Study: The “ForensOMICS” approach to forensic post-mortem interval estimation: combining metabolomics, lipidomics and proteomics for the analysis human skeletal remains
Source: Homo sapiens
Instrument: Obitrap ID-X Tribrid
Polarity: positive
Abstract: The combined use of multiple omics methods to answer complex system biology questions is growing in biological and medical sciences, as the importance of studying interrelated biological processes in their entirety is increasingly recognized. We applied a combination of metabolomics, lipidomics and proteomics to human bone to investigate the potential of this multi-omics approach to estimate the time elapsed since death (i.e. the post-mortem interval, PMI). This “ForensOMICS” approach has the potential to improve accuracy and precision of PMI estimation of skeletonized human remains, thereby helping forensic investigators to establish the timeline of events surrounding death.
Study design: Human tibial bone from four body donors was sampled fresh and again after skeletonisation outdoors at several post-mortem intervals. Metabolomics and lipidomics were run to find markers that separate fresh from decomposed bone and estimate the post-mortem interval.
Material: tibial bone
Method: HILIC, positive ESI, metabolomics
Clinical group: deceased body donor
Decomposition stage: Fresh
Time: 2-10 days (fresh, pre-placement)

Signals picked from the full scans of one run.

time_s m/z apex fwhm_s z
117 557.4121 2.9e7 4 2
117 799.5560 1.1e6 4 2
117 592.4184 9.0e5 5 3
117 548.8998 7.5e5 3 -
117 553.7242 7.1e5 3 3
118 615.4538 6.0e7 3 2
118 521.3837 7.3e5 3 2
118 606.9406 6.5e5 4 -
118 524.3733 6.0e5 5 3
118 565.3529 3.9e5 5 2
119 637.4671 7.6e7 5 2
119 579.4252 3.2e7 4 2
119 777.5423 1.3e6 5 2
119 821.5692 7.6e5 3 2
119 607.0939 7.2e5 6 -
119 632.5969 7.0e5 6 -
119 628.9533 6.5e5 4 -
119 788.4783 6.4e5 3 1
119 879.6100 6.3e5 6 2
119 568.3990 5.4e5 4 3
119 621.7692 5.0e5 6 3
119 353.2296 4.6e5 4 -
119 607.7628 4.1e5 6 -
119 901.6241 3.8e5 5 -
119 601.4385 3.3e7 4 2
119 592.9254 5.2e5 4 -
119 543.3971 5.2e5 4 1
119 583.0741 4.7e5 4 3
119 597.7495 3.4e5 4 -
120 614.9406 4.6e5 3 -
120 932.8548 3.7e5 15 -
120 650.9673 8.1e5 3 2
120 672.9805 5.1e5 4 -
121 565.4099 6.5e5 4 2
121 703.5061 1.3e8 2 2
121 681.4931 1.2e8 3 2
121 659.4802 8.1e7 4 2
121 645.4646 7.3e7 2 2
121 623.4514 5.5e7 3 2
121 667.4776 4.4e7 3 2
